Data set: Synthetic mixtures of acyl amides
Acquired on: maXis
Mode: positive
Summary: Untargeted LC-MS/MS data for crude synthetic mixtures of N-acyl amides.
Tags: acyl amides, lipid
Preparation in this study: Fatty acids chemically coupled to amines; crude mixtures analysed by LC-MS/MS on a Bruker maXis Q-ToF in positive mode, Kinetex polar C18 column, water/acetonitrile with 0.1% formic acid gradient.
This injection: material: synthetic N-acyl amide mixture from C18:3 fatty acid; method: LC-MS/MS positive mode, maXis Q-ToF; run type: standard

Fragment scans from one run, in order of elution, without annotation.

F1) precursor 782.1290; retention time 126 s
above 60% of base peak at m/z 144.0807.
5-25% at m/z 145.0844 / 161.1078 / 622.0246.
below 5% at m/z 162.1069.

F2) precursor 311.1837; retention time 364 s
above 60% of base peak at m/z 209.1174.
5-25% at m/z 109.1002 / 111.0448 / 137.0981 / 153.0559 / 181.1230 / 191.1073 / 210.1216 / 237.1118.
below 5% at m/z 107.0501 / 121.0990 / 123.0805 / 125.0591 / 131.0791 / 144.0811 / 149.0540 / 159.1170 / 173.0953 / 238.1151.

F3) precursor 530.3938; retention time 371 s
above 60% of base peak at m/z 512.3867 / 530.3984.
25-60% at m/z 235.1435 / 252.1713 / 513.3904.
5-25% at m/z 95.0601 / 112.0896 / 123.0400 / 123.0782 / 137.0606 / 137.0966 / 144.0788 / 236.1453 / 253.1501 / 318.2800 / 372.3005.

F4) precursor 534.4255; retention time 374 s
above 60% of base peak at m/z 186.1134 / 534.4269.
5-25% at m/z 168.1010 / 187.1165 / 332.2984 / 516.4275 / 517.4166.
below 5% at m/z 129.0551 / 153.0876 / 159.1166 / 318.2766 / 371.2047.

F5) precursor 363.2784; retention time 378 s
above 60% of base peak at m/z 144.0807 / 220.2062.
5-25% at m/z 145.0850 / 221.2087 / 363.2823.
below 5% at m/z 155.0571 / 241.1951.

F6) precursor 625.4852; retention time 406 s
above 60% of base peak at m/z 622.0316.
25-60% at m/z 623.0303.
5-25% at m/z 540.0018 / 558.0181.
below 5% at m/z 123.0800 / 265.1032 / 274.9374 / 331.9544 / 372.3005 / 393.9704 / 413.9799 / 455.9893 / 475.9901 / 477.9854 / 541.0125.

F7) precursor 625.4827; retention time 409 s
above 60% of base peak at m/z 622.0292.
25-60% at m/z 623.0296.
5-25% at m/z 393.9714 / 540.0098.
below 5% at m/z 123.0417 / 123.0798 / 237.1121 / 287.9449 / 372.3000 / 415.9809 / 475.9915 / 477.9872 / 478.9919 / 541.0028 / 558.0179.

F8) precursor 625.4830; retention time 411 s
above 60% of base peak at m/z 622.0298.
25-60% at m/z 623.0341.
5-25% at m/z 351.9584 / 455.9814 / 540.0063.
below 5% at m/z 123.0422 / 125.9918 / 137.0565 / 197.0792 / 274.9345 / 287.9507 / 331.9584 / 373.9571 / 393.9712 / 413.9794 / 476.0005 / 477.9928 / 478.9912 / 541.0010 / 558.0165.

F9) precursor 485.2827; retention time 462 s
above 60% of base peak at m/z 190.0317 / 208.0417 / 225.0690.
25-60% at m/z 178.0322.
5-25% at m/z 191.0336 / 192.0461 / 209.0466 / 210.0397 / 226.0708 / 483.3537 / 485.2816.
below 5% at m/z 79.0528 / 81.0704 / 95.0847 / 107.0868 / 119.0869 / 121.1005 / 123.0398 / 131.0849 / 135.1174 / 145.1015 / 149.0054 / 149.1338 / 157.0502 / 175.1495 / 177.1605 / 179.0374 / 209.0734.

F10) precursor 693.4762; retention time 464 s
above 60% of base peak at m/z 693.4744.
below 5% at m/z 223.0925 / 335.1822 / 386.2941 / 393.2266 / 416.2954 / 691.3727.

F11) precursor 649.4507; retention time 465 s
above 60% of base peak at m/z 649.4497.
5-25% at m/z 372.2988.
below 5% at m/z 95.0598 / 112.0873 / 137.0574 / 144.0806 / 195.0983 / 223.0967 / 235.1712 / 260.1670 / 279.1852 / 349.1639 / 370.2877.

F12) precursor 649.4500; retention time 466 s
above 60% of base peak at m/z 649.4507.
5-25% at m/z 370.2877 / 371.2930 / 372.2998.
below 5% at m/z 112.0854 / 153.0927 / 234.1646 / 277.2126 / 293.1051 / 314.2208 / 327.1477 / 330.1839 / 352.2805 / 365.1626 / 373.3013 / 381.1957.

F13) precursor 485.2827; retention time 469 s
above 60% of base peak at m/z 208.0421.
25-60% at m/z 225.0699.
5-25% at m/z 149.0049 / 166.0325 / 209.0475 / 210.0405.
below 5% at m/z 121.1023 / 149.1320 / 177.1661 / 180.0105 / 180.0468 / 226.0718 / 227.0668 / 243.2090.

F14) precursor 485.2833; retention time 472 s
above 60% of base peak at m/z 208.0428.
25-60% at m/z 225.0695.
5-25% at m/z 149.0060 / 209.0450 / 226.0717.
below 5% at m/z 93.0696 / 95.0851 / 107.0858 / 121.1012 / 131.0858 / 135.1160 / 145.1003 / 159.1168 / 166.0330 / 173.1326 / 177.1625 / 180.0477 / 210.0418 / 227.0671 / 243.2111 / 261.2202.

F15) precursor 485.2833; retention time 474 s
above 60% of base peak at m/z 208.0425.
25-60% at m/z 225.0693.
5-25% at m/z 149.0051 / 166.0315 / 209.0457 / 210.0400 / 226.0714.
below 5% at m/z 81.0697 / 93.0697 / 95.0853 / 107.0852 / 121.1007 / 131.0846 / 135.1170 / 159.1173 / 180.0472 / 227.0674 / 243.2114 / 261.2220.

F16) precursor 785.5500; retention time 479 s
above 60% of base peak at m/z 116.0704 / 376.2853.
5-25% at m/z 117.0735 / 150.0585 / 177.1640 / 243.2103 / 261.2212 / 377.2885.
below 5% at m/z 104.0515 / 121.1012 / 133.0322 / 135.1170 / 163.1477 / 173.1324 / 212.1272 / 219.2112 / 226.1430 / 233.2268 / 244.2147 / 262.2237 / 330.2801 / 362.2687 / 378.2891 / 410.2711 / 414.2358.

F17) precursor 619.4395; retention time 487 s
above 60% of base peak at m/z 619.4393.
5-25% at m/z 540.0063.
below 5% at m/z 93.0709 / 235.1316 / 237.1063 / 273.1812 / 307.1450 / 331.9566 / 347.1448 / 351.9580 / 391.9742 / 393.9688 / 413.9721 / 415.9709 / 455.9935 / 457.9842 / 475.9903 / 477.9895 / 478.9725 / 495.9976 / 540.9923 / 558.0159 / 617.4108.

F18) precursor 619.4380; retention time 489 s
above 60% of base peak at m/z 619.4388.
5-25% at m/z 540.0057.
below 5% at m/z 133.0888 / 137.0583 / 144.0793 / 223.0952 / 232.9211 / 235.1285 / 247.9350 / 275.2043 / 289.9431 / 331.9582 / 351.9586 / 393.9691 / 413.9841 / 415.9724 / 455.9881 / 476.0003 / 477.9889 / 478.9908 / 494.0083 / 541.0092 / 558.0193.

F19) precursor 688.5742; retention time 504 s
above 60% of base peak at m/z 688.5768.
below 5% at m/z 133.0964 / 137.0937 / 165.0911 / 177.0892 / 207.0981 / 237.1070 / 239.1238 / 295.1524 / 323.1426 / 369.1839 / 383.1461.

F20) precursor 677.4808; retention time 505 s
above 60% of base peak at m/z 677.4824.
5-25% at m/z 144.0815.
below 5% at m/z 116.0739 / 123.0463 / 151.0733 / 161.1069 / 182.0840 / 197.0786 / 219.1356 / 328.2391 / 329.2421 / 351.1523 / 364.2147 / 675.4628.

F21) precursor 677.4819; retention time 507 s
above 60% of base peak at m/z 677.4802.
5-25% at m/z 144.0815.
below 5% at m/z 99.0435 / 123.0405 / 137.0583 / 193.0877 / 195.1003 / 209.0750 / 223.1263 / 236.1650 / 321.2319 / 322.3111 / 349.1646 / 351.1645 / 384.2888 / 675.3576 / 675.4769.

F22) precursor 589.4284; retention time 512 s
above 60% of base peak at m/z 589.4291.
below 5% at m/z 123.0393 / 147.1144 / 181.0867 / 195.1002 / 209.0773 / 221.1113 / 237.1087 / 255.1237 / 264.1940 / 329.1551 / 554.3835.

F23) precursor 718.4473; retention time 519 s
above 60% of base peak at m/z 368.2701.
25-60% at m/z 404.2471.
5-25% at m/z 95.0604 / 112.0859 / 178.0975 / 192.1157 / 257.1892 / 350.2602 / 369.2719 / 386.2805 / 405.2480 / 406.2457 / 682.4662.
below 5% at m/z 113.0867 / 161.0952 / 161.1321 / 181.0826 / 295.1511 / 370.2814 / 388.2882 / 407.2477 / 422.2587 / 443.3003 / 646.4973 / 683.4525 / 684.4763 / 715.4720 / 718.4371.

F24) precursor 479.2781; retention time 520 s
above 60% of base peak at m/z 443.3044.
25-60% at m/z 444.3074.
5-25% at m/z 123.0782 / 197.0789 / 209.0750 / 209.1088 / 251.1190 / 403.3147 / 405.2022 / 421.2914 / 477.3515.

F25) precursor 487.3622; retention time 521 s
above 60% of base peak at m/z 487.3592.
5-25% at m/z 123.0422.
below 5% at m/z 123.0812 / 137.0975 / 193.1213 / 209.0768 / 253.1400 / 255.1177.

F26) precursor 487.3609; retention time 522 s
above 60% of base peak at m/z 487.3615.
below 5% at m/z 137.0962 / 195.0972 / 209.0748 / 225.0721 / 305.1591 / 485.3600.

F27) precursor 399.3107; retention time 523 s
above 60% of base peak at m/z 399.3073.
5-25% at m/z 95.0850 / 109.0643 / 109.1015 / 121.0635 / 123.0429 / 137.0586 / 144.0800 / 193.0831 / 209.0767 / 237.1099 / 253.1420 / 397.1814.
below 5% at m/z 183.0603 / 197.0763.

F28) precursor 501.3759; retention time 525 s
above 60% of base peak at m/z 501.3772.
5-25% at m/z 222.0569 / 237.1115.
below 5% at m/z 123.0408 / 137.0579 / 165.0520 / 211.0974 / 223.0926 / 267.1158 / 499.2509.

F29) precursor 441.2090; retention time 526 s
above 60% of base peak at m/z 209.0836.
25-60% at m/z 95.0854 / 116.0756 / 137.0557 / 177.0914 / 193.0836 / 195.0967 / 223.0968 / 237.1079 / 251.1300 / 267.1259 / 439.2292.

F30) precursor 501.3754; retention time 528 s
above 60% of base peak at m/z 501.3777.
5-25% at m/z 144.0807 / 181.0816 / 237.1059 / 251.1237.
below 5% at m/z 123.0403 / 137.0569 / 137.0964 / 223.0951 / 279.1207 / 409.2214 / 499.3695.

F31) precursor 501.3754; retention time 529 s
above 60% of base peak at m/z 501.3748.
5-25% at m/z 123.0402.
below 5% at m/z 97.0671 / 165.0510 / 177.0887 / 179.0716 / 197.0730 / 237.1113 / 251.1258.

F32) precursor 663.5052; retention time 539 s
above 60% of base peak at m/z 663.5007.
5-25% at m/z 137.0595 / 221.0796 / 318.2790 / 342.2821 / 661.4797.
below 5% at m/z 123.0396 / 123.0788 / 181.0835 / 193.0819 / 195.1013 / 209.0784 / 309.1300 / 395.1674 / 407.3238 / 419.2278 / 523.3826 / 625.4111 / 660.4905.

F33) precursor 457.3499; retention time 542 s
above 60% of base peak at m/z 457.3505.
5-25% at m/z 123.0409 / 137.0550 / 181.0830 / 191.1052 / 209.0821 / 237.1116 / 455.2310.
below 5% at m/z 121.0993 / 179.1055 / 193.0845 / 251.1260 / 267.1308.

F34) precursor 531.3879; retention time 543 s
above 60% of base peak at m/z 531.3876.
5-25% at m/z 123.0425 / 137.0560 / 529.3809.
below 5% at m/z 144.0802 / 153.0526 / 169.0859 / 197.0776 / 209.0793 / 237.1114 / 253.1372 / 265.1418 / 267.1243 / 293.1711 / 295.1534 / 473.3568 / 485.3334.

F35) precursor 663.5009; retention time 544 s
above 60% of base peak at m/z 663.5023.
5-25% at m/z 84.0817 / 123.0413 / 130.0853 / 137.0581 / 163.0733 / 175.1497 / 177.0845 / 181.0885 / 195.0978 / 223.0996 / 237.1073 / 259.2082 / 293.1353 / 309.1632 / 318.2794 / 321.1177 / 321.1676 / 329.1724 / 341.1572 / 367.1731 / 369.1866 / 379.1733 / 384.2945 / 405.3144 / 483.3611 / 661.3749 / 661.4828.

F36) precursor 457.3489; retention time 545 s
above 60% of base peak at m/z 457.3482.
5-25% at m/z 123.0407 / 175.1494 / 181.0850 / 267.1197.
below 5% at m/z 123.0810 / 182.0935 / 193.0849 / 195.1014 / 197.0793 / 253.1468 / 454.2762 / 455.3417.

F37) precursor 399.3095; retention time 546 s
above 60% of base peak at m/z 399.3098.
25-60% at m/z 144.0815.
5-25% at m/z 95.0846 / 119.0864 / 121.0639 / 123.0419 / 137.0935 / 139.0728 / 145.0840 / 163.0727 / 179.0666 / 181.0844 / 209.0811 / 237.1101 / 267.1251 / 397.2972.
below 5% at m/z 137.0562.

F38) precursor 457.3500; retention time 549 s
above 60% of base peak at m/z 457.3508.
5-25% at m/z 121.0641 / 123.0417 / 181.0849 / 182.1541 / 322.2728.
below 5% at m/z 88.1128 / 97.0635 / 111.0806 / 119.0852 / 137.0555 / 147.0767 / 175.1508 / 179.0698 / 179.1054 / 184.1649 / 209.0776 / 217.1600 / 323.2773 / 348.1398 / 403.2005 / 455.2331 / 455.3282.

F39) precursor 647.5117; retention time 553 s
above 60% of base peak at m/z 647.5123.
below 5% at m/z 121.0619 / 123.0410 / 123.0792 / 123.1158 / 144.0793 / 161.1367 / 175.1083 / 181.0827 / 189.1624 / 193.0840 / 195.0963 / 197.0775 / 252.2330 / 267.1201 / 271.1216 / 277.1346 / 295.1145 / 319.1553 / 330.1627 / 331.1914 / 331.2856 / 333.1641 / 371.1595 / 425.3293 / 609.4031 / 645.3065 / 645.4953.

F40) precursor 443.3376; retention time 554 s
above 60% of base peak at m/z 443.3338.
5-25% at m/z 123.0394 / 139.0742 / 441.3571.
below 5% at m/z 97.0660 / 121.0631 / 137.0593 / 179.0694 / 194.1228.

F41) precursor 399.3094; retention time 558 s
above 60% of base peak at m/z 399.3081.
5-25% at m/z 121.0636 / 123.0412 / 163.0778 / 267.1200 / 397.3297.
below 5% at m/z 99.0463 / 111.0494 / 137.0558 / 237.1151 / 323.1577.

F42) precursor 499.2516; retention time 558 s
above 60% of base peak at m/z 123.0413 / 181.0802 / 195.0965 / 223.0932 / 253.1027.
25-60% at m/z 109.1027 / 119.0885 / 121.0587 / 123.0787 / 124.0517 / 137.0591 / 144.0809 / 164.0783 / 179.0694 / 209.0799 / 221.1138 / 235.1310 / 237.1085 / 239.1236 / 255.1182 / 293.1385 / 295.1510 / 335.1905 / 497.2740.

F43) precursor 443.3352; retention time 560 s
above 60% of base peak at m/z 443.3351.
5-25% at m/z 195.1015.
below 5% at m/z 123.0426 / 165.0516 / 209.0802 / 253.1389 / 441.2184 / 441.2533 / 441.3233.

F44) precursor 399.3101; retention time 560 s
above 60% of base peak at m/z 399.3094.
5-25% at m/z 121.0643 / 123.0403 / 179.0670 / 209.0803 / 237.1111.
below 5% at m/z 137.0542 / 197.0788 / 253.1006 / 397.1814 / 397.3222.

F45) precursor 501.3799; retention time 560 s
above 60% of base peak at m/z 501.3782.
5-25% at m/z 123.0414 / 137.0573 / 181.0847 / 237.1126 / 499.3632.
below 5% at m/z 122.0337 / 147.1166 / 165.0878 / 179.0639 / 183.0628 / 195.0964 / 197.0787 / 235.1304 / 499.2455 / 499.2911.

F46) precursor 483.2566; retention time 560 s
above 60% of base peak at m/z 123.0409 / 237.1098.
25-60% at m/z 89.0600 / 137.0584 / 165.0875 / 181.0836 / 193.0821 / 197.0795 / 237.0723 / 237.1454 / 239.0867 / 249.1543 / 253.0998 / 281.0985 / 309.1335 / 481.2572.
5-25% at m/z 179.0989.

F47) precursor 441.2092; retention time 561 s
above 60% of base peak at m/z 123.0418 / 237.1116.
25-60% at m/z 95.0871 / 113.0960 / 123.0807 / 137.0580 / 163.0733 / 177.0893 / 179.0682 / 179.1045 / 183.0622 / 193.0814 / 195.0979 / 209.0784 / 225.0690 / 235.1331 / 239.0904 / 267.1196 / 295.1513 / 309.1322 / 439.2197.

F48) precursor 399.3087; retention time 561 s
above 60% of base peak at m/z 399.3102.
5-25% at m/z 123.0407 / 209.0794 / 251.0876.
below 5% at m/z 123.0822 / 123.1153 / 135.1172 / 138.0665 / 163.0714 / 255.1257 / 397.1831 / 397.2274.

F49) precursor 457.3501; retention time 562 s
above 60% of base peak at m/z 457.3510.
5-25% at m/z 137.0577 / 181.0843 / 209.0799 / 251.0897 / 267.1206 / 455.3347.
below 5% at m/z 119.0860 / 121.0608 / 123.0415 / 144.0833 / 193.0829 / 195.0976 / 197.0772 / 209.1180 / 223.0974 / 251.1313 / 325.1678.

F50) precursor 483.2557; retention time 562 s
above 60% of base peak at m/z 137.0592 / 223.0975.
25-60% at m/z 121.0647 / 123.0413 / 137.1314 / 165.0541 / 179.1033 / 193.0862 / 195.0960 / 209.0766 / 235.1319 / 237.1095 / 251.1226 / 277.1782 / 295.1156 / 309.1336 / 353.1585 / 481.2680.

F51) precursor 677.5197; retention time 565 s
above 60% of base peak at m/z 677.5220.
5-25% at m/z 123.0424 / 181.0849 / 674.6536 / 675.5053 / 675.6674.
below 5% at m/z 175.1496 / 179.0679 / 193.0861 / 197.0783 / 215.1818 / 253.1415 / 279.1219 / 293.1355 / 311.1564 / 315.1924 / 321.1656 / 322.3123 / 323.1452 / 351.1791 / 362.2026 / 369.1895 / 400.2477 / 401.2404 / 549.4026 / 645.4946 / 674.4848 / 675.3107.
